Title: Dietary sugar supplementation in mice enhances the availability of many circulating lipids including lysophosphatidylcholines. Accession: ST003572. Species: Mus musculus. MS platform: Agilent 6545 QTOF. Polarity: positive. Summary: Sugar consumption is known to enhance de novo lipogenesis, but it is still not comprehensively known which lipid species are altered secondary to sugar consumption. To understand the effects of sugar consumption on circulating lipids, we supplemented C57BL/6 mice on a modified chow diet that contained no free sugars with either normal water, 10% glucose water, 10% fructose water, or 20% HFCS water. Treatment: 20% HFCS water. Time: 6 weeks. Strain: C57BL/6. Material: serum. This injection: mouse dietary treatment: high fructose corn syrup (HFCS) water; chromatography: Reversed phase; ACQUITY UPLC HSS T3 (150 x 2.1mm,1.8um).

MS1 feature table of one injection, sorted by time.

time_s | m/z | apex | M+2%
324 | 294.3 | 4.9e2 | -
324 | 892.5 | 4.0e2 | -
325 | 504.3 | 5.6e2 | -
325 | 760.5 | 5.2e2 | -
326 | 293.3 | 1.5e3 | -
326 | 733.5 | 9.7e2 | -
326 | 548.4 | 5.0e2 | -
326 | 557.4 | 3.5e2 | -
327 | 614.5 | 2.2e3 | -
328 | 556.4 | 1.0e3 | -
328 | 1342.7 | 3.4e2 | -
328 | 908.6 | 3.3e2 | -
329 | 540.4 | 8.2e2 | -
330 | 283.3 | 1.4e3 | -
330 | 688.4 | 1.4e3 | -
332 | 513.4 | 3.8e2 | -
333 | 328.4 | 1.2e3 | -
333 | 279.3 | 4.8e2 | -
335 | 512.4 | 1.2e3 | -
335 | 327.2 | 4.2e2 | -
335 | 440.4 | 3.5e2 | -
336 | 283.3 | 1.2e3 | -
336 | 644.4 | 8.3e2 | -
337 | 480.3 | 1.5e3 | -
337 | 544.3 | 3.9e2 | -
338 | 748.8 | 9.0e2 | -
338 | 299.3 | 5.6e2 | -
338 | 469.4 | 3.7e2 | -
339 | 820.5 | 3.8e2 | -
339 | 321.2 | 2.1e3 | -
340 | 468.4 | 1.2e3 | -
340 | 263.2 | 3.6e2 | -
340 | 892.5 | 3.4e2 | -
341 | 528.4 | 3.7e2 | -
341 | 616.5 | 4.2e2 | -
342 | 480.3 | 6.5e2 | -
343 | 527.4 | 7.5e2 | -
344 | 412.9 | 3.9e2 | -
344 | 600.4 | 3.8e2 | -
344 | 556.4 | 4.7e2 | -
